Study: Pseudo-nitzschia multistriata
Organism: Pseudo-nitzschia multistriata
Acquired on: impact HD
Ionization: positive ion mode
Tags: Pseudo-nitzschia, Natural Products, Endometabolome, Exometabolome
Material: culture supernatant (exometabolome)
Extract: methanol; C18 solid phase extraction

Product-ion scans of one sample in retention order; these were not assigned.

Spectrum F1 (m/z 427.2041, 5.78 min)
109.060 4
121.025 3
123.008 2
142.906 21
144.900 2
160.918 2
173.046 2
179.040 5
181.051 5
182.059 2
183.036 2
197.053 3
223.073 3
237.086 4
255.098 4
295.138 3
303.213 2
347.238 5
385.170 6
425.212 3
425.242 3
427.204 100

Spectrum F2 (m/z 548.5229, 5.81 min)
85.055 2
89.015 10
107.030 6
113.020 3
121.026 3
123.007 4
124.051 3
133.050 33
151.064 5
177.081 10
195.097 100
196.099 10
197.048 3
209.091 5
237.092 3
277.122 3
279.106 3
291.144 4
295.136 3
307.099 3
545.373 4
546.498 3

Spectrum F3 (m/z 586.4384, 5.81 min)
123.005 3
137.022 2
181.057 1
211.068 1
247.073 1
282.146 2
306.113 2
362.179 13
363.181 2
418.242 35
419.244 12
474.307 100
475.312 24
476.313 6
477.322 1
530.372 31
531.376 16
532.381 2
583.307 2
583.489 4
584.495 2
586.439 10

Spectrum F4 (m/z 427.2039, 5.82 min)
119.048 5
123.004 20
123.043 10
142.904 33
161.987 5
177.057 6
179.038 10
181.056 10
183.036 5
195.069 5
197.053 7
209.055 7
223.069 11
237.088 11
255.098 8
291.151 5
347.251 9
353.163 5
385.169 15
425.206 10
425.351 4
427.203 100

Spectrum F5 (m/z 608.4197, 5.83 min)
99.003 3
123.005 6
132.102 3
135.051 4
136.075 6
138.055 4
142.907 4
179.039 5
193.059 3
195.042 3
197.050 4
237.089 3
251.066 4
251.107 3
307.137 3
309.159 5
339.164 3
437.211 3
605.418 8
605.463 7
606.424 7
608.421 100

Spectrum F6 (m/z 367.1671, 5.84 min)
97.027 42
102.086 43
123.003 73
135.045 41
137.068 35
138.054 35
142.908 48
145.069 36
147.088 37
179.041 58
193.057 73
193.094 38
195.075 39
209.054 56
223.066 41
235.107 41
237.086 66
284.274 45
311.129 37
324.311 52
365.182 92
367.171 100

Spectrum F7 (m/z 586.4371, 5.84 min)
123.005 43
123.042 31
124.054 24
141.055 25
181.055 25
195.073 29
209.052 37
237.085 30
279.106 22
289.124 22
323.132 51
327.130 28
418.242 48
461.285 35
474.307 100
475.303 39
530.373 35
531.376 45
558.024 21
583.494 84
584.464 22
584.501 50

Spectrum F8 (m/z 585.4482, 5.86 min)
109.063 1
123.004 2
141.057 1
181.055 1
197.052 1
211.069 2
251.069 1
267.102 1
297.114 1
311.128 1
333.154 1
341.149 1
418.241 1
474.305 2
475.322 1
530.376 1
531.367 1
582.369 1
582.480 2
583.338 1
583.486 4
585.448 100

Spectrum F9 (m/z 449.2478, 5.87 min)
80.005 3
102.087 3
123.005 4
123.081 3
124.046 3
135.078 3
144.013 2
221.092 3
235.110 3
261.097 3
261.129 3
369.287 100
370.292 40
378.310 3
389.178 4
389.216 3
389.301 3
391.198 2
446.371 2
447.285 8
447.340 6
449.244 8

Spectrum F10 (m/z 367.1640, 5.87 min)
110.970 28
121.026 48
121.065 36
123.005 75
123.043 100
137.024 42
137.061 53
151.077 39
179.040 50
191.040 61
193.058 40
209.052 61
235.108 46
237.091 88
251.109 29
253.083 39
277.121 36
311.169 47
365.182 68

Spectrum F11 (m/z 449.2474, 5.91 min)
101.017 6
108.042 7
137.025 8
151.043 5
233.093 7
249.090 9
277.157 6
349.223 8
367.169 5
369.286 100
370.289 38
371.160 6
373.223 6
389.197 6
390.227 7
393.142 5
433.249 6
447.285 33
447.343 8
447.422 6
449.248 14

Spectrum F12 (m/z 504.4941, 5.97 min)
89.016 34
97.022 11
109.023 10
123.006 18
133.050 29
137.026 12
139.077 11
151.065 100
152.070 20
153.020 13
183.037 10
197.057 10
237.089 16
239.106 10
262.092 10
277.156 14
279.145 9
341.252 10
445.319 10
501.259 14
501.373 43
502.382 21

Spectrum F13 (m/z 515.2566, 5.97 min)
123.004 13
137.022 6
142.902 7
181.056 6
209.055 6
211.067 4
223.069 4
237.088 6
251.105 5
253.081 6
253.127 5
267.102 4
271.094 3
325.152 4
363.166 5
364.166 4
377.259 3
385.177 4
395.306 9
512.458 6
513.253 5
515.257 100

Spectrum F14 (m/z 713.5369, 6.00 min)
123.004 3
137.022 1
139.038 1
181.055 1
209.056 1
211.068 1
237.088 2
251.104 1
279.136 1
311.134 1
329.143 1
335.138 1
341.148 1
355.163 1
367.160 1
395.196 1
407.231 1
633.467 2
711.334 1
711.386 2
711.603 1
713.535 100

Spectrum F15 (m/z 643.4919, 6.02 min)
121.025 1
123.005 3
123.043 1
137.027 1
166.066 1
193.058 1
209.058 1
237.087 1
255.095 1
307.135 1
323.127 1
325.148 1
329.143 1
371.153 1
511.305 2
527.389 1
559.287 1
640.404 1
641.339 1
641.378 1
641.537 3
643.492 100

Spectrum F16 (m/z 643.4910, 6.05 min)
123.002 3
137.024 4
166.067 4
197.053 4
209.054 3
211.069 4
251.069 4
253.086 3
313.140 3
323.130 3
325.146 3
329.139 6
341.145 4
511.305 9
527.383 7
559.279 4
640.493 4
640.520 4
641.356 4
641.532 17
641.589 4
643.490 100

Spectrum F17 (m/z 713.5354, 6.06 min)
141.019 1
197.057 1
209.055 1
237.089 2
249.095 1
265.125 1
267.099 1
291.172 1
295.136 1
307.140 1
329.142 2
385.170 1
397.168 2
409.209 2
421.217 2
633.452 8
634.458 4
710.657 1
711.347 2
711.530 2
711.584 2
713.534 100

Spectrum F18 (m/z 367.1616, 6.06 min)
107.048 27
108.987 21
123.004 32
123.043 28
137.023 34
163.042 29
181.060 28
183.031 24
209.054 28
223.070 28
235.072 21
237.088 100
277.121 22
277.165 26
279.101 23
283.093 23
307.136 22
309.085 22
324.313 37
365.148 23
365.179 54
367.163 42

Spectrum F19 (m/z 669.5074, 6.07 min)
123.005 1
137.023 1
193.057 1
211.069 1
235.110 1
237.088 2
255.099 1
297.109 1
323.127 1
335.203 1
337.148 1
351.160 1
382.143 1
405.177 1
557.382 1
589.428 6
590.430 3
609.546 1
666.553 1
667.349 1
667.545 1
669.508 100

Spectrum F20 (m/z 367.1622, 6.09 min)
97.023 39
102.085 41
121.025 30
123.045 33
124.012 25
137.022 40
139.038 24
153.023 25
157.078 29
164.051 23
179.039 94
181.054 40
183.035 41
223.071 28
237.089 100
253.087 26
324.322 45
337.115 24
365.141 38
365.186 55
365.216 33
367.157 43

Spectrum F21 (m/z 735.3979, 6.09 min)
74.048 3
123.006 2
164.051 2
166.031 2
193.053 4
195.075 3
197.049 5
249.092 2
252.109 2
255.101 5
255.214 3
309.113 3
313.146 3
317.154 3
337.146 3
401.164 2
615.439 3
732.503 3
732.551 3
733.453 2
733.540 10
735.397 100

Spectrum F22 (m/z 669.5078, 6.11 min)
122.059 1
123.005 1
137.023 1
177.060 1
181.057 1
193.057 1
223.073 1
237.084 1
309.151 1
311.117 1
313.145 1
329.149 1
353.142 1
367.188 1
397.176 1
519.264 1
557.371 1
589.424 3
666.542 1
667.482 1
667.541 2
669.509 100

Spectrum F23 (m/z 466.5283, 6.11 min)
97.022 1
121.062 2
123.005 1
124.049 1
144.013 1
177.062 1
207.109 1
209.054 1
214.230 3
221.094 1
249.086 1
270.298 2
279.134 1
295.135 1
298.334 2
299.337 1
335.174 1
379.198 1
385.166 1
463.256 1
464.302 1
466.529 100

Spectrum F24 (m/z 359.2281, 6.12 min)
81.029 3
87.978 3
97.026 4
123.006 3
155.039 3
219.115 3
235.146 3
357.136 6
357.180 3
357.229 4
359.228 100

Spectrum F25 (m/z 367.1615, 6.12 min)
122.060 30
123.005 60
124.048 25
135.042 29
139.043 32
163.041 29
165.061 24
179.042 41
183.034 27
195.032 24
223.067 25
237.089 100
238.091 30
265.120 26
267.142 23
285.249 24
291.102 35
307.134 42
324.315 51
337.113 24
365.183 62

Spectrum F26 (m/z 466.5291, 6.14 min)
123.004 2
124.051 1
163.041 1
179.037 1
193.057 1
209.051 1
214.229 4
215.229 1
221.093 2
237.091 2
251.110 1
291.138 1
293.154 1
298.330 4
299.332 1
335.169 1
403.200 1
407.192 1
409.210 1
464.260 1
464.411 1
466.529 100

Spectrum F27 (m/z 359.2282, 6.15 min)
83.042 3
86.050 4
87.978 4
97.022 4
111.042 4
121.063 4
139.044 5
162.096 4
181.052 4
197.051 5
275.142 3
343.143 4
357.251 7
359.228 100

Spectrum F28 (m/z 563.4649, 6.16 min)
111.005 3
125.023 1
153.023 8
163.007 2
163.082 1
181.021 5
181.093 2
191.079 7
209.092 100
210.096 14
219.077 4
237.091 62
238.094 10
239.094 1
255.103 1
265.162 2
291.143 1
293.159 4
507.401 2
561.398 1
561.448 1
563.458 1

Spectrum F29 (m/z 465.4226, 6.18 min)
121.063 1
122.058 2
183.073 1
195.069 1
207.076 2
214.228 4
221.089 2
237.089 2
243.268 1
249.085 2
251.106 1
277.135 2
293.154 2
298.329 2
379.160 1
405.216 2
406.205 1
406.295 1
448.236 1
463.256 3
463.334 1
465.422 100

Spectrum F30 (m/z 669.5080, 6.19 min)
137.026 2
193.059 3
195.035 2
209.057 4
209.091 2
237.089 7
238.096 2
255.102 2
295.146 2
323.129 3
329.144 2
529.380 2
585.451 62
586.451 23
587.450 5
589.422 2
666.456 3
666.542 3
667.333 4
667.425 4
667.549 3
669.508 100

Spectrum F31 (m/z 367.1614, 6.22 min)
102.089 25
121.022 22
123.005 58
123.043 23
149.101 28
164.048 23
165.060 23
179.040 46
179.076 29
180.042 22
193.055 27
195.077 22
209.052 74
221.089 41
235.115 29
237.089 100
284.274 28
293.117 21
307.134 25
324.317 46
365.178 52
367.162 47

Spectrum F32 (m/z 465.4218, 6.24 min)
109.059 2
122.061 2
123.005 2
124.984 2
149.098 2
195.070 2
209.055 3
214.230 4
221.092 3
237.086 2
270.300 2
293.121 3
295.135 3
298.331 9
307.134 2
363.159 2
389.180 2
405.242 2
463.188 2
463.221 6
463.298 4
465.422 100

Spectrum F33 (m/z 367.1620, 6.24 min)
123.005 88
123.045 27
124.982 29
137.022 47
137.059 31
179.042 32
181.054 24
193.056 37
195.074 25
207.039 30
209.053 59
223.064 23
235.109 50
237.088 100
251.065 25
279.108 28
295.133 35
309.146 24
365.183 63
365.221 46
367.164 64

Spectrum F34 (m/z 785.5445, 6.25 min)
122.060 84
123.005 9
123.057 7
124.049 13
184.041 6
197.052 8
237.087 6
255.099 8
283.246 12
345.090 10
495.266 9
513.281 80
514.289 21
515.286 7
551.327 13
607.386 8
608.390 9
649.408 68
650.411 21
663.452 7
782.632 8
785.547 100

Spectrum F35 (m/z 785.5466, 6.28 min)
122.058 71
123.062 11
124.051 15
197.055 6
209.055 5
281.119 5
283.251 6
311.131 6
353.142 5
443.211 5
496.261 6
513.282 80
514.287 22
515.282 5
551.332 6
608.393 5
649.412 75
650.418 21
651.417 5
782.655 6
783.627 6
785.545 100

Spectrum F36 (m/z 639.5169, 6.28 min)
123.005 2
137.024 1
179.041 1
193.051 1
195.072 1
197.055 1
211.071 1
253.129 1
265.084 1
277.125 1
277.154 1
307.133 1
309.117 1
323.131 1
324.129 1
335.209 1
337.151 1
357.142 1
637.343 1
637.382 1
637.489 2
639.518 100

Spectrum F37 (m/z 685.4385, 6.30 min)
123.004 3
181.055 3
183.035 2
193.060 2
219.078 2
245.024 4
251.102 2
253.120 2
267.104 2
411.210 2
412.209 2
413.225 66
414.228 11
415.218 3
549.356 24
550.360 7
551.360 3
647.361 2
682.524 3
683.432 3
683.537 6
685.438 100

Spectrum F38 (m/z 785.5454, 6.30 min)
122.059 51
123.061 4
124.050 8
195.072 4
209.053 4
251.105 3
295.139 3
311.122 3
345.085 6
451.280 4
481.206 3
495.258 6
513.282 100
514.287 29
515.287 5
551.326 5
649.414 68
650.414 24
651.417 12
663.455 3
783.646 4
785.544 81

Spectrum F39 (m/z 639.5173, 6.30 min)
123.002 3
181.055 2
195.077 4
206.098 2
211.064 2
223.070 2
237.085 3
237.126 2
241.081 2
293.119 2
307.135 2
309.153 2
321.109 2
323.130 4
329.155 2
339.127 3
385.176 3
453.261 2
637.297 3
637.386 3
637.506 3
639.518 100

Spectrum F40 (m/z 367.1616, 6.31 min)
94.022 34
121.027 54
123.004 61
123.042 27
137.025 33
165.020 27
165.061 29
169.054 28
179.041 47
193.055 28
195.072 73
197.054 26
209.057 69
237.087 97
249.092 34
253.089 27
285.285 28
309.114 33
311.131 30
324.317 29
365.180 100
367.159 31

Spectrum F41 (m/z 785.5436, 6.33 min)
122.059 39
123.063 5
124.050 11
173.127 3
211.072 4
223.067 3
237.086 4
327.072 3
345.086 5
481.216 3
481.255 3
495.264 3
513.281 100
514.284 28
515.283 7
607.388 4
649.414 69
650.412 22
651.415 7
652.419 3
783.630 4
785.541 94

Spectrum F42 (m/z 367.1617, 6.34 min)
110.965 26
121.025 45
123.004 67
123.043 22
171.088 21
177.060 19
179.037 60
181.055 74
209.053 65
221.094 21
235.111 46
237.087 100
238.086 20
283.099 19
293.130 20
307.133 19
309.150 45
311.166 35
337.108 19
365.178 37

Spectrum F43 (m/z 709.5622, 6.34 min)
137.022 2
163.080 2
181.057 2
193.057 4
195.036 2
211.071 2
253.082 3
265.091 2
281.115 2
282.233 2
341.142 2
373.230 2
377.223 2
379.159 2
391.238 5
495.261 2
664.461 2
706.379 2
707.391 2
707.498 3
707.540 10
709.562 100

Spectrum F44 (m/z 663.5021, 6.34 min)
109.025 4
127.039 5
159.017 3
187.017 4
201.141 9
281.229 4
373.231 100
374.233 26
375.230 11
383.128 3
391.242 52
392.244 11
439.196 10
440.199 5
495.260 31
496.262 9
551.325 16
552.324 7
607.393 9
608.392 5
661.360 8
661.483 4

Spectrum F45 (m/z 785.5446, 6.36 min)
122.059 62
123.062 6
124.049 19
197.049 5
235.069 4
237.088 5
251.099 4
295.142 4
351.158 6
385.174 5
451.280 5
495.265 4
513.282 93
514.283 31
515.275 6
551.337 4
607.387 6
649.413 84
650.417 24
651.414 4
782.424 4
785.545 100

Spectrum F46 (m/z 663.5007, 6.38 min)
123.005 5
137.099 4
187.014 6
197.050 4
201.142 9
373.230 100
374.233 21
375.236 6
391.241 41
392.247 16
393.240 4
439.195 11
495.260 45
496.262 15
551.326 23
552.334 8
553.334 4
607.395 8
608.400 4
661.349 5
661.468 5
661.510 5

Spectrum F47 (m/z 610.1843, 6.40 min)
91.014 16
137.021 10
149.010 15
167.027 21
221.062 11
237.089 10
239.075 87
240.073 23
266.981 14
284.992 61
285.994 8
299.044 74
300.045 19
301.040 13
309.153 10
344.965 20
355.058 100
356.057 42
357.061 18
415.031 9
418.987 30
419.985 8

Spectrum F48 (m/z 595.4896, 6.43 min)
122.059 3
123.001 1
124.049 13
139.077 1
223.072 2
237.086 1
251.109 2
265.119 2
267.099 2
279.099 2
293.152 1
295.098 2
295.134 2
310.294 3
313.136 1
321.154 1
339.133 2
341.140 2
345.144 1
381.182 1
593.365 3
595.489 100

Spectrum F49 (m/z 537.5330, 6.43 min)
193.058 2
237.091 2
249.091 2
251.031 2
265.121 2
281.279 14
282.262 100
283.265 22
284.265 1
299.289 20
300.292 5
307.093 4
307.175 1
310.296 2
363.163 2
364.162 3
391.200 1
397.325 1
497.275 6
498.281 3
535.268 1
535.296 1

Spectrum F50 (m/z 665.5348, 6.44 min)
181.055 1
197.052 1
209.055 2
223.068 1
251.101 1
311.132 1
323.132 2
373.231 6
374.234 2
391.240 4
439.193 5
440.198 1
495.260 14
496.265 6
551.322 9
552.326 4
607.385 5
608.392 2
663.402 1
663.457 4
663.516 2
665.534 100

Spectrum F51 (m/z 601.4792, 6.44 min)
123.003 8
124.049 46
125.052 13
137.024 10
181.055 21
193.057 11
195.070 10
209.056 13
211.071 9
251.102 12
253.089 13
255.104 10
295.129 10
329.153 8
341.143 13
357.137 9
519.267 15
598.319 10
599.337 11
599.453 13
599.535 20
601.480 100

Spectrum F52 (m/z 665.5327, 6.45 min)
117.053 1
181.057 1
209.051 2
255.097 1
321.151 2
323.136 2
373.226 5
374.236 1
383.129 3
391.240 3
439.192 9
440.194 3
495.259 24
496.265 9
497.264 2
551.327 12
552.326 4
607.385 6
608.391 2
663.455 4
663.522 3
665.533 100

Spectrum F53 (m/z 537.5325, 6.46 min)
123.006 3
195.076 2
197.054 3
235.035 2
237.091 3
239.069 3
251.104 4
253.083 2
281.278 13
282.263 100
283.263 16
284.271 3
299.290 11
307.093 7
307.139 4
349.154 2
363.162 7
419.226 2
477.232 2
497.275 11
498.282 4
535.332 3

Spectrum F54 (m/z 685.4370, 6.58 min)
685.437 100

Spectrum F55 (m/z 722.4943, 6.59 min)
383.128 1
439.195 7
440.199 2
495.261 37
496.265 11
497.266 2
551.325 42
552.329 14
553.330 3
607.390 36
608.393 15
609.397 3
663.454 22
664.457 9
665.463 2
685.437 100
686.440 21
703.449 1

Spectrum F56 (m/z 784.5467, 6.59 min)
118.085 3
122.059 100
123.061 11
124.050 38
125.052 3
439.195 1
495.261 13
496.266 4
551.325 18
552.328 5
607.391 17
608.394 7
663.454 12
664.458 4
665.465 1

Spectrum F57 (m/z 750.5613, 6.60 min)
83.017 2
84.037 2
86.052 10
88.068 100
89.072 4
90.047 4
123.003 2
132.029 2
311.133 2
383.128 2
439.192 3
440.208 2
495.261 23
496.262 9
551.325 34
552.328 10
553.333 2
607.387 20
608.388 9
609.395 3
663.456 13
664.454 10

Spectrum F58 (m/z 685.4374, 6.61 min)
685.437 100

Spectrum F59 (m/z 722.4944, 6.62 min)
383.129 1
439.196 8
440.200 2
495.261 40
496.264 12
497.267 2
551.325 42
552.329 15
553.333 3
607.390 34
608.394 14
609.398 3
663.455 18
664.458 9
665.460 2
685.437 100
686.440 21

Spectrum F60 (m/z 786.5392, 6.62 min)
122.059 100
123.061 11
124.050 36
125.053 4
439.197 2
495.261 12
496.264 5
551.327 17
552.328 7
553.333 1
607.390 17
608.395 6
609.398 2
663.454 10
664.458 5
665.458 1

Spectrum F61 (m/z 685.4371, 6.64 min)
685.437 100

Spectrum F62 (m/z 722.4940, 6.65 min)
439.196 7
440.200 2
495.260 37
496.264 11
497.267 2
551.325 40
552.329 15
553.330 2
607.390 36
608.393 14
609.398 3
663.455 20
664.458 9
665.460 2
685.437 100
686.441 20
703.447 2

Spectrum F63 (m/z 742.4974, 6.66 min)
80.003 100
81.008 8
83.015 22
383.124 3
439.196 11
495.261 81
496.263 41
551.325 80
552.329 40
553.330 9
554.337 4
555.326 3
607.389 77
608.399 22
609.392 8
663.457 56
664.451 28
665.471 5
685.433 14
687.436 4
